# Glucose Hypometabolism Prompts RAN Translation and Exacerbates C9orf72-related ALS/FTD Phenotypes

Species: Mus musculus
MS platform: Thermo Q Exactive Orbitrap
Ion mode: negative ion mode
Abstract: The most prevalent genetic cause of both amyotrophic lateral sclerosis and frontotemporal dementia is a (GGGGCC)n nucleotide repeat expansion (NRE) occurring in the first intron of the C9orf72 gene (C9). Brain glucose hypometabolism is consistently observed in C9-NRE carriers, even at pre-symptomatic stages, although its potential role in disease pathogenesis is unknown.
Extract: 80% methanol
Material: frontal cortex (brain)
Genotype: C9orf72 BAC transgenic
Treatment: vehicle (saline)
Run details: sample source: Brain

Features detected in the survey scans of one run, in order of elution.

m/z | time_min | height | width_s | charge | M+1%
154.947 | 8.25 | 5.0e4 | 6 | - | -
248.082 | 8.25 | 4.8e4 | 6 | - | -
221.025 | 8.25 | 4.7e4 | 19 | - | -
256.020 | 8.25 | 4.5e4 | 13 | - | -
119.025 | 8.25 | 3.9e4 | 8 | - | -
115.076 | 8.25 | 3.9e4 | 20 | - | -
172.025 | 8.25 | 3.5e4 | 8 | - | -
351.074 | 8.25 | 3.5e4 | 5 | - | -
190.014 | 8.27 | 3.5e5 | 26 | - | -
249.079 | 8.27 | 1.5e5 | 10 | - | -
234.033 | 8.27 | 1.3e5 | 34 | - | -
215.994 | 8.27 | 8.2e4 | 7 | - | -
161.009 | 8.27 | 6.8e4 | 16 | - | -
156.963 | 8.27 | 6.3e4 | 11 | - | -
202.012 | 8.27 | 4.8e4 | 14 | - | -
137.987 | 8.27 | 4.3e4 | 12 | - | -
101.061 | 8.27 | 4.3e4 | 31 | - | -
112.013 | 8.27 | 3.3e4 | 12 | - | -
122.033 | 8.27 | 3.3e4 | 83 | - | -
214.057 | 8.27 | 3.1e4 | 5 | - | -
89.001 | 8.29 | 3.1e5 | 5 | 1 | 14
686.141 | 8.29 | 1.3e5 | 12 | 1 | 35
175.025 | 8.29 | 1.1e5 | 13 | - | -
305.023 | 8.29 | 4.7e4 | 12 | - | -
311.116 | 8.29 | 4.6e4 | 6 | - | -
94.030 | 8.29 | 4.3e4 | 7 | - | -
299.086 | 8.29 | 2.8e4 | 12 | - | -
211.082 | 8.31 | 2.3e5 | 11 | - | -
122.025 | 8.31 | 1.6e5 | 11 | - | -
252.145 | 8.31 | 8.3e4 | 12 | - | -
203.023 | 8.31 | 7.1e4 | 14 | - | -
369.116 | 8.31 | 5.0e4 | 7 | - | -
241.058 | 8.31 | 3.3e4 | 7 | - | -
153.026 | 8.31 | 3.0e4 | 18 | - | -
138.031 | 8.31 | 2.5e4 | 24 | - | -
153.030 | 8.33 | 1.9e5 | 20 | - | -
357.089 | 8.33 | 9.5e4 | 13 | - | -
204.088 | 8.33 | 8.7e4 | 13 | - | -
159.077 | 8.33 | 3.3e4 | 7 | - | -
381.009 | 8.33 | 3.3e4 | 8 | - | -
